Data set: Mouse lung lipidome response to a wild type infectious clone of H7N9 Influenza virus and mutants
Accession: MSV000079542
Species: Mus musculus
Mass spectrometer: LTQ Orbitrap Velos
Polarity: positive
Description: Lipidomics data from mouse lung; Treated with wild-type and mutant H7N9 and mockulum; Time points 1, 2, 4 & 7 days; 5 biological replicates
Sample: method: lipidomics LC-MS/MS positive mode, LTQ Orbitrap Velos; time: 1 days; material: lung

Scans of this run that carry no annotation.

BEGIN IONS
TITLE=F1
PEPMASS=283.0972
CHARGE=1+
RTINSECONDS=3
265.1734 100
247.1689 23
266.0970 11
223.0195 11
241.1295 10
135.0999 9
256.1835 8
155.0699 8
240.2026 7
239.2392 7
248.1485 6
83.0238 6
153.0767 6
97.1000 6
109.1434 6
185.0666 6
199.1275 6
219.0670 5
139.1559 4
264.2701 4
241.9603 4
137.1273 4
END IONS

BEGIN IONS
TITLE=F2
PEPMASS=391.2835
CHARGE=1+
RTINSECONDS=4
279.1442 100
148.9471 99
113.0606 36
260.9805 30
166.9913 19
71.0236 13
373.1360 4
END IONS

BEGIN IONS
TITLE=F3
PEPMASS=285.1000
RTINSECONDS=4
285.0960 100
193.0221 13
203.0176 4
175.0106 2
241.0956 1
191.0240 1
192.0275 1
243.0042 1
222.9690 1
160.9765 1
END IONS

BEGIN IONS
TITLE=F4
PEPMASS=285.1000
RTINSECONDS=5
267.1682 100
241.1619 72
243.1135 47
240.1717 25
225.1997 25
253.2949 23
228.9466 23
266.1485 23
258.0249 22
239.2173 22
249.2607 15
223.1057 15
257.1769 9
185.1247 9
244.0587 8
126.9939 8
211.0939 8
154.0966 7
268.1258 6
169.0094 5
214.0305 5
207.1705 5
END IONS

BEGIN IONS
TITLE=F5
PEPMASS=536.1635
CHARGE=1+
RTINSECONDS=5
299.0618 100
281.0511 79
149.0449 61
415.0367 48
344.9763 24
359.0284 15
221.0843 12
167.0554 12
223.0635 11
341.0181 10
326.9665 6
239.0947 6
147.0656 4
225.0424 4
355.0686 3
END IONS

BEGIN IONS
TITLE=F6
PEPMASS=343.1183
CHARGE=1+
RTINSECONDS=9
325.1314 100
298.0298 72
311.2351 50
231.2247 37
119.0031 20
326.2463 20
299.1525 17
243.0435 11
310.3609 11
207.1603 9
280.1412 9
300.2053 9
284.0863 9
302.0477 9
301.1320 8
217.1069 8
328.1508 8
233.0952 7
315.2749 7
181.0152 7
226.1727 6
307.3086 6
END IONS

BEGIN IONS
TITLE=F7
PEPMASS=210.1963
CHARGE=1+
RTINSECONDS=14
167.0909 100
139.0457 99
165.0285 49
100.0798 18
193.1400 17
153.0954 15
192.1571 9
111.0402 8
125.0711 6
166.1184 4
168.1271 4
150.1240 4
182.2014 3
152.1266 3
169.1167 3
149.1167 3
113.0478 3
123.0447 3
137.0410 3
124.0531 3
127.9973 2
END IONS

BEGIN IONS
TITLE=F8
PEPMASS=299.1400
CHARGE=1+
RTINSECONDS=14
255.1116 100
299.1374 29
214.0847 14
238.0849 7
212.0689 3
228.0879 3
184.0380 2
END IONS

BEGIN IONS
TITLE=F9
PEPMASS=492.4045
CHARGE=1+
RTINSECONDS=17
447.3255 100
448.4324 13
465.2783 9
421.1867 9
449.4326 8
474.3803 8
429.1593 7
475.3104 7
451.1587 6
407.3107 6
435.0481 5
422.1212 5
406.4648 5
432.1681 4
404.8915 4
382.2733 4
411.4848 3
403.9376 3
481.0106 3
420.2584 3
389.2006 3
179.1627 2
END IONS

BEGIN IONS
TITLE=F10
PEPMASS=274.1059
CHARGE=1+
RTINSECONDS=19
203.0324 100
274.1060 19
201.0168 14
214.0846 10
230.1032 10
214.0648 9
231.1098 6
231.0935 5
231.0637 5
190.0849 4
END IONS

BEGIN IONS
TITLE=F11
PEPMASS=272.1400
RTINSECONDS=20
212.0690 100
229.0958 82
272.1382 36
228.0879 26
98.9754 11
186.0534 8
158.0221 6
185.0457 5
188.0692 3
184.0378 3
238.0847 3
229.0441 2
END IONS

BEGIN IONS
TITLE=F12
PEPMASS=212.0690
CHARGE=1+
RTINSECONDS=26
194.1013 100
152.0437 48
169.1838 41
168.1981 41
184.1020 36
195.1460 36
140.0725 25
166.1780 22
148.1546 16
133.0296 13
141.1173 13
171.1044 12
154.0828 11
170.1978 10
185.1652 10
151.0692 9
125.1020 9
176.1508 9
155.1995 8
176.9257 8
96.9524 7
160.1687 7
END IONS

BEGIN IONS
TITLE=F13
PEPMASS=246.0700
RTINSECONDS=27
203.0323 100
186.0534 14
201.0167 9
158.0221 8
END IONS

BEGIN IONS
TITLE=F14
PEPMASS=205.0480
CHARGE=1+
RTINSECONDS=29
163.9191 100
145.0492 14
188.0667 10
187.1246 9
135.1467 4
161.1100 3
182.0850 2
158.9507 2
END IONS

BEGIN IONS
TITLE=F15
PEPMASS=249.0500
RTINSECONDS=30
205.0278 100
203.0121 21
159.0225 11
206.0298 9
207.0635 8
189.0332 4
187.0175 4
173.0129 4
161.0017 3
161.0380 3
189.0533 3
END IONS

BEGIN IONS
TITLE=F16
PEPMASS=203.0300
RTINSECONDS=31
203.0323 100
201.0167 61
159.0224 46
142.1591 40
143.9990 31
161.0017 26
159.0425 25
159.0063 25
161.0219 24
162.0072 20
171.0175 19
157.0270 16
143.0114 13
144.0193 12
161.9676 10
159.9903 10
175.9888 9
142.0036 9
127.9677 9
140.9957 7
180.0164 7
172.0051 7
END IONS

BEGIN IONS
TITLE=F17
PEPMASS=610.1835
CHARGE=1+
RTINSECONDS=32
355.0693 100
285.0094 29
221.0838 26
299.0615 17
281.0507 15
149.0448 14
239.0944 12
400.9844 10
415.0364 10
418.9952 7
425.3257 6
266.9989 6
344.9757 5
167.0552 3
END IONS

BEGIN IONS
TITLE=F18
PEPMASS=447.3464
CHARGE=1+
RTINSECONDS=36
289.0759 100
141.0665 68
431.0151 54
307.2469 26
429.2474 9
149.0749 7
387.0417 7
388.3806 4
402.0837 3
402.9609 3
404.1408 3
390.2670 3
331.0204 2
417.2033 2
406.0148 2
432.1560 2
272.0876 2
END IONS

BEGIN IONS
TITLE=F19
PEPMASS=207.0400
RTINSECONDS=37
189.0676 100
165.9554 42
147.0576 19
164.9793 15
164.0626 12
163.0994 10
133.0489 10
179.9589 10
135.0729 9
151.1364 8
161.0900 6
190.2052 6
107.9235 6
126.9427 6
111.0271 5
96.9814 4
117.0753 4
137.0368 3
179.0975 2
END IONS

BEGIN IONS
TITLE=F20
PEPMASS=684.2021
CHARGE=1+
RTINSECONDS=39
359.0280 100
341.0175 74
355.0695 64
221.0840 40
429.0874 38
225.0424 33
149.0448 27
285.0094 23
299.0614 15
239.0944 15
281.0517 15
400.9834 10
475.0044 7
418.9955 6
167.0550 5
223.0623 4
169.9788 3
266.9165 2
112.9644 2
94.1060 2
96.9403 2
END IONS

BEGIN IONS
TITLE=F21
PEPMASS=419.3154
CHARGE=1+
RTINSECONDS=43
275.1014 100
127.0800 62
293.1417 40
358.8891 13
148.9897 10
375.0750 7
401.1105 7
289.2523 7
377.9413 7
374.3976 7
402.2998 6
376.0919 6
376.9585 5
275.8332 5
383.1158 4
361.1707 4
359.9884 3
356.1654 3
339.1406 3
226.1013 3
373.0260 2
161.1068 2
END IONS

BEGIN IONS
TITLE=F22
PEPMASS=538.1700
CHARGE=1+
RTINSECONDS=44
301.0587 100
149.0448 100
299.0615 89
417.0346 89
283.0480 85
281.0512 77
300.0620 49
346.9737 39
282.0518 32
151.0415 20
361.0269 20
343.0150 16
221.0835 16
223.0647 15
167.0551 13
416.0357 13
359.0318 12
150.0438 11
344.9753 10
147.0653 10
345.9744 9
415.0380 8
END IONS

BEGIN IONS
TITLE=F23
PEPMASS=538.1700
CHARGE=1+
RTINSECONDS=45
521.1403 100
505.1041 39
283.0411 15
520.1922 8
281.0939 7
521.8313 6
282.0159 4
475.1041 2
END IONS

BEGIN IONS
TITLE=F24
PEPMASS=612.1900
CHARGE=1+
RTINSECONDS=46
357.0672 100
355.0694 62
356.0697 30
285.0092 28
221.0836 25
149.0445 20
287.0063 19
299.0613 15
239.0947 14
417.0363 13
301.0591 13
402.9807 12
283.0478 10
241.0908 10
286.0104 10
223.0797 9
420.9939 9
281.0497 8
300.0613 8
222.0845 7
151.0407 7
282.0514 6
END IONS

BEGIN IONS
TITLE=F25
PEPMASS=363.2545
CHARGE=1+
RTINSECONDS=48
247.0157 100
99.1066 36
205.0391 34
265.1962 23
149.0200 20
345.1438 18
346.1671 14
302.9627 9
318.9108 7
280.9604 7
321.1846 5
317.2956 5
318.1917 5
303.9548 5
300.2484 4
344.2509 4
266.1646 3
327.1385 3
326.3549 3
275.0396 3
321.9807 3
292.1826 2
END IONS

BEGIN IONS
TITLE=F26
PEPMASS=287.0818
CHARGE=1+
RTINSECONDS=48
177.0674 100
287.0811 40
205.0479 20
227.0299 4
97.0050 4
225.0141 2
111.0205 2
END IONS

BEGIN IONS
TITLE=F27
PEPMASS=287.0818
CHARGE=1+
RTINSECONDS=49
177.0363 100
227.1425 48
205.0232 36
269.2106 13
270.2045 11
246.1141 7
243.1038 5
244.2802 5
216.2134 4
225.2556 4
227.7552 3
278.2955 3
271.0207 3
229.1762 3
231.2463 3
153.0330 2
111.1149 2
END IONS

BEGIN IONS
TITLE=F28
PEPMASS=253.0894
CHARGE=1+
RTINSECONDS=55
235.0941 100
208.9718 46
197.0899 20
194.9267 17
217.1451 15
207.1700 15
59.0865 14
169.1357 11
193.0682 10
151.1410 8
211.0252 8
236.2224 8
182.1039 7
175.0466 6
209.8806 5
99.0007 5
225.1700 5
110.9819 5
83.0661 4
165.0505 4
179.0082 4
211.8615 4
END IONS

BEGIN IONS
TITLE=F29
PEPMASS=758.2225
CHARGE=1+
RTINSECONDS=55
299.0619 100
359.0289 69
281.0518 69
149.0448 65
415.0368 55
341.0187 51
221.0839 43
355.0690 28
225.0424 26
239.0954 23
344.9749 15
429.0914 15
285.0097 14
167.0553 14
475.0067 9
326.9675 8
526.5027 7
259.1724 6
94.8998 6
109.8448 6
408.2448 5
187.8602 5
END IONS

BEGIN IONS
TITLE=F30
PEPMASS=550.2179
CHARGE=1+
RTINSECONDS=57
221.0841 100
225.0427 50
149.0450 45
239.0948 36
299.0619 24
281.0500 22
295.1034 21
369.1231 13
313.1161 7
355.0690 7
391.4389 6
289.3450 6
321.9041 6
98.0843 6
167.0557 6
483.5767 5
224.2114 5
165.9431 5
END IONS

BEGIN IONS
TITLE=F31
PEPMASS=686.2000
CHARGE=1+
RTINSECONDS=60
431.0512 100
429.0914 46
430.0516 38
357.0736 21
355.0858 16
343.0071 10
447.0438 7
341.0630 6
281.1801 6
371.1427 5
668.4092 5
356.0605 5
342.0125 5
669.1846 4
678.5468 3
643.2789 3
432.2785 3
607.4769 3
581.0394 2
439.3172 2
END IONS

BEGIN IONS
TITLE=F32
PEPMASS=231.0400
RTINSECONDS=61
214.0533 100
190.1242 70
187.0975 69
171.1440 63
162.0969 26
188.0516 26
175.1125 26
212.9815 23
109.1158 23
158.9640 21
174.0849 20
189.2051 16
160.0140 12
115.0539 10
121.0814 9
200.9402 9
199.1895 9
173.0245 8
168.9121 7
108.1187 5
88.0247 5
128.0127 4
END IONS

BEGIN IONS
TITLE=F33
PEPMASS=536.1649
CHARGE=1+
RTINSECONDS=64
299.0616 100
281.0511 81
149.0448 55
415.0365 48
344.9760 24
359.0283 15
221.0840 13
341.0179 12
167.0554 11
223.0635 10
326.9655 7
147.0657 4
239.0947 4
225.0425 4
355.0690 2
503.1057 2
END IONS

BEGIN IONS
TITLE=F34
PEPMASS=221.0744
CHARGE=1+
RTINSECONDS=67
221.0735 100
162.0058 11
175.9851 11
118.9835 5
159.9900 4
180.0160 4
161.0296 3
133.9744 2
193.9955 2
157.9742 2
179.0413 1
177.0471 1
159.0059 1
161.0818 1
137.0823 1
119.9951 1
101.9850 1
161.1325 1
156.9908 1
END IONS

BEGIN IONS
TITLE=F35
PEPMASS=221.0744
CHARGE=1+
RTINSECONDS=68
175.9224 100
160.9955 77
203.0585 75
179.9940 41
179.0659 34
161.9398 33
165.0610 20
122.0875 15
204.0544 11
121.0766 10
135.1414 10
125.0869 9
177.0778 6
219.1485 6
158.9866 6
194.0523 6
164.1713 6
191.1061 5
137.0827 5
139.1515 4
150.1913 4
105.0563 3
END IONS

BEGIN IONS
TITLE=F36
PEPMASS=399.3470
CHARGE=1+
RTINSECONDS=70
255.1480 100
273.1983 20
299.1565 18
129.0414 10
381.2231 7
199.0592 6
382.0984 5
269.2972 3
358.0426 3
336.2635 3
256.1079 3
354.8322 2
237.1352 2
END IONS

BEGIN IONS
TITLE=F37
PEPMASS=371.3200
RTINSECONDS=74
259.1342 100
129.0365 31
328.9520 27
241.2296 27
146.9942 22
354.9449 20
353.1971 6
295.0239 5
259.9905 4
195.0511 4
111.0908 4
329.9760 4
308.1604 3
326.3545 3
283.1091 3
312.2228 3
END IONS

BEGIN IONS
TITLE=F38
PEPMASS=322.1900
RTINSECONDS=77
277.0753 100
304.1750 16
278.0482 12
305.1656 9
280.9484 8
234.0291 4
280.1196 4
233.1408 4
259.0761 4
250.1090 4
275.9250 3
150.0247 3
246.0924 3
279.0061 2
169.1003 2
173.1379 2
286.0328 2
257.0478 2
287.1501 2
215.9501 2
301.9838 2
END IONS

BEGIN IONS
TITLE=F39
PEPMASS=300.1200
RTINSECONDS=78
229.1210 100
283.1552 80
298.1785 61
258.9484 53
240.0683 48
282.2389 37
255.2207 31
265.3192 17
257.1249 16
237.2818 12
284.0320 9
178.1284 9
225.9343 8
241.0725 7
258.1272 7
139.1406 5
116.1164 5
277.1128 5
268.0656 4
141.0786 4
251.2693 4
272.3069 3
END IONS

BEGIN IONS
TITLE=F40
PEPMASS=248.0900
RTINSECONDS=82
205.0344 100
203.9873 48
202.9473 16
230.1532 8
190.0836 3
189.1096 2
END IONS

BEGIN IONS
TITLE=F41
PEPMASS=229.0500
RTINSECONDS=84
229.0479 100
159.0061 22
197.0329 8
187.0374 8
140.9956 7
169.0267 5
154.0032 3
185.0463 3
115.9640 2
144.0177 1
195.0185 1
212.0689 1
188.0707 1
139.9876 1
170.0346 1
169.0011 1
END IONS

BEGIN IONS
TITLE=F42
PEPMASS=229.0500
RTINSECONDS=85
211.2093 100
212.1477 86
155.1053 36
157.1503 36
184.9858 25
188.1414 23
197.1396 16
186.1773 14
183.0935 11
201.1170 11
142.1246 8
83.0880 8
173.1945 8
111.1024 7
169.0506 7
200.1007 7
193.2394 6
144.9621 6
172.0745 6
99.0434 6
163.1070 5
END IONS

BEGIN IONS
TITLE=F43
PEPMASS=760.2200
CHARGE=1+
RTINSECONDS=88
505.1136 100
281.0199 74
281.9589 63
429.1491 48
283.0512 48
504.3018 47
503.1520 47
431.1841 40
742.6899 32
575.3983 24
356.1052 22
430.1473 22
371.1137 21
354.9625 21
576.0216 18
357.0035 14
341.0191 13
697.5179 12
727.2592 11
662.7424 11
417.1622 11
342.9970 11
END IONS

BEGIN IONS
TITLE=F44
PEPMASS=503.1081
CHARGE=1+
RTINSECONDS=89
280.9944 100
485.5862 42
458.4892 35
443.1393 31
440.3867 29
221.0526 23
414.9877 21
293.0775 20
324.1568 19
421.1151 14
484.5013 12
427.5161 11
470.4611 11
445.1683 9
341.1396 9
302.0330 8
421.8822 8
406.3201 7
193.2054 7
412.3522 6
366.4393 6
376.4334 6
END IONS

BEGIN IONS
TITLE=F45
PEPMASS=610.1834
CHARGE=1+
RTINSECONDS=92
355.0696 100
285.0094 30
221.0839 28
149.0448 16
299.0615 16
281.0510 15
239.0946 13
400.9842 12
415.0358 9
418.9941 6
425.3255 5
266.9988 5
344.9767 5
167.0551 2
END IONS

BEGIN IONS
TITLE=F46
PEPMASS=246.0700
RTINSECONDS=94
203.0324 100
186.0535 14
201.0168 9
158.0222 7
END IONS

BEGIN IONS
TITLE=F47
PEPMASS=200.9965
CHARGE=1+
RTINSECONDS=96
159.9700 100
157.0269 73
142.0035 71
159.0062 56
160.0139 40
118.9674 37
177.9804 27
125.9722 25
100.9568 20
139.9878 18
173.9932 18
170.0096 17
140.9957 15
133.9908 14
136.9540 14
115.9803 14
185.0330 10
114.1151 8
175.0375 7
116.9718 5
98.9613 4
154.9647 4
END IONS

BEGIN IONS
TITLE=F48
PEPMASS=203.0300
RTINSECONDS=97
203.0323 100
142.1590 59
201.0166 49
162.0056 45
159.0224 35
161.9675 19
159.0424 17
143.9990 15
180.0163 13
161.0217 13
159.9902 13
171.0175 12
159.0064 11
161.0017 11
143.1624 10
157.0268 7
143.0114 7
144.0191 6
187.0285 5
172.0051 5
179.9772 5
119.9954 4
END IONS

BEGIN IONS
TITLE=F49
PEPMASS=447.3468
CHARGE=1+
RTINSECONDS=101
289.1226 100
141.0545 72
431.1501 53
307.2085 35
402.1419 8
384.3071 7
149.0509 7
429.0298 7
289.8614 6
366.2780 4
288.0067 3
343.0866 3
167.0789 3
406.8339 3
387.1050 2
END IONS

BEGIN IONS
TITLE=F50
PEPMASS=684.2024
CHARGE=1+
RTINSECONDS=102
359.0284 100
341.0177 74
355.0694 67
221.0841 40
429.0870 36
149.0446 31
225.0425 29
285.0095 21
299.0620 20
239.0944 18
281.0506 13
400.9853 11
418.9917 8
475.0011 6
223.0631 6
167.0555 6
415.0378 4
295.1081 3
307.8513 3
580.6870 3
217.9228 3
460.1460 2
END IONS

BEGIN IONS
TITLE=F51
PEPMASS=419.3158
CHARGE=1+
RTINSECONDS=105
275.1604 100
127.0739 45
293.2659 42
374.2482 11
356.3144 11
401.2248 11
378.8372 9
149.0067 8
402.0700 8
376.9727 7
71.1030 6
355.4172 5
167.0450 5
375.2074 4
359.1142 4
361.0042 4
274.1049 4
294.1838 4
276.0746 4
373.2745 3
320.7624 3
186.2122 2
END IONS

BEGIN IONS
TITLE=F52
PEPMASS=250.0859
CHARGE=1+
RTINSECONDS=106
250.0854 100
207.0249 13
206.0299 11
204.0150 3
205.0276 3
171.0226 2
190.0453 2
173.0376 2
160.0239 1
208.0755 1
205.0116 1
162.0144 1
206.0936 1
226.8996 1
145.0069 1
232.1297 1
142.9916 1
188.0195 1
208.8882 1
206.8339 1
END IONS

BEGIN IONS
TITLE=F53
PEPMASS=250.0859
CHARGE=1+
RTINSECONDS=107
205.9633 100
206.8993 61
232.2722 28
233.1345 14
177.1597 9
208.0869 8
194.1327 8
162.1575 7
191.2133 5
204.1159 5
190.0983 4
182.2124 4
204.8611 3
END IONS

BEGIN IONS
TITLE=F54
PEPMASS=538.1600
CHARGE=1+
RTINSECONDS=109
301.0591 100
149.0449 89
299.0618 81
283.0484 77
417.0346 76
281.0511 72
300.0629 39
282.0516 33
346.9743 27
151.0414 24
361.0255 22
167.0554 21
343.0163 16
221.0838 16
150.0439 15
415.0373 11
223.0637 11
345.9774 11
225.0550 10
416.0376 9
344.9766 9
328.9652 8
END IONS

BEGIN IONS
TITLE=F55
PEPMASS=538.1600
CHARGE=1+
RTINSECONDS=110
521.1181 100
505.2107 32
283.0221 11
280.9926 8
504.2458 2
519.6670 2
282.0593 2
END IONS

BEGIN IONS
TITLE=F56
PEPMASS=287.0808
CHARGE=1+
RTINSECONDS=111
177.0992 100
269.2284 27
270.2744 22
227.0954 20
242.1270 10
249.2581 7
204.9695 5
215.0251 5
185.0642 5
228.1278 4
97.1001 4
178.1216 4
225.1430 3
191.2285 3
213.1992 3
187.1039 2
175.1048 2
237.0688 2
154.1830 2
198.9384 2
END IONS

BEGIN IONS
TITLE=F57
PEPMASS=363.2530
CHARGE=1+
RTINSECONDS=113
247.0300 100
99.1130 40
265.1172 21
149.0032 18
345.1319 16
346.1140 5
321.8335 3
318.9777 3
303.2857 3
248.1786 3
305.1368 2
257.0498 2
303.9212 2
300.2383 2
END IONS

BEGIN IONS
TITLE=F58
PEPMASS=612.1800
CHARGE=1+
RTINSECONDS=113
357.0672 100
355.0697 54
356.0709 32
221.0836 28
285.0102 26
149.0447 20
299.0615 18
287.0066 15
286.0094 13
417.0329 13
402.9844 13
301.0591 12
239.0945 12
223.0809 11
281.0515 11
283.0481 10
222.0852 8
420.9937 7
241.0920 7
415.0378 5
346.9804 4
167.0542 4
END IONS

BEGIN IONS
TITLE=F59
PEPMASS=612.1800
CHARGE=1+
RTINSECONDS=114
356.9990 100
355.0350 49
356.0133 32
579.0543 12
595.1684 8
282.9586 7
373.0215 5
357.9702 4
281.0558 4
594.2819 4
549.5403 4
282.1142 3
221.0738 3
427.3414 3
371.2701 3
417.0641 3
221.9815 3
END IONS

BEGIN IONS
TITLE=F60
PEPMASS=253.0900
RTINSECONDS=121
235.1410 100
217.1966 21
195.0500 15
207.2457 14
197.1228 10
209.0763 10
211.0555 7
225.1510 6
97.0886 6
235.9785 5
179.1761 5
212.1669 4
142.9005 4
177.0477 4
194.0894 4
149.1309 4
208.1004 4
171.1034 4
193.1460 4
119.0686 4
189.1220 3
135.1687 3
END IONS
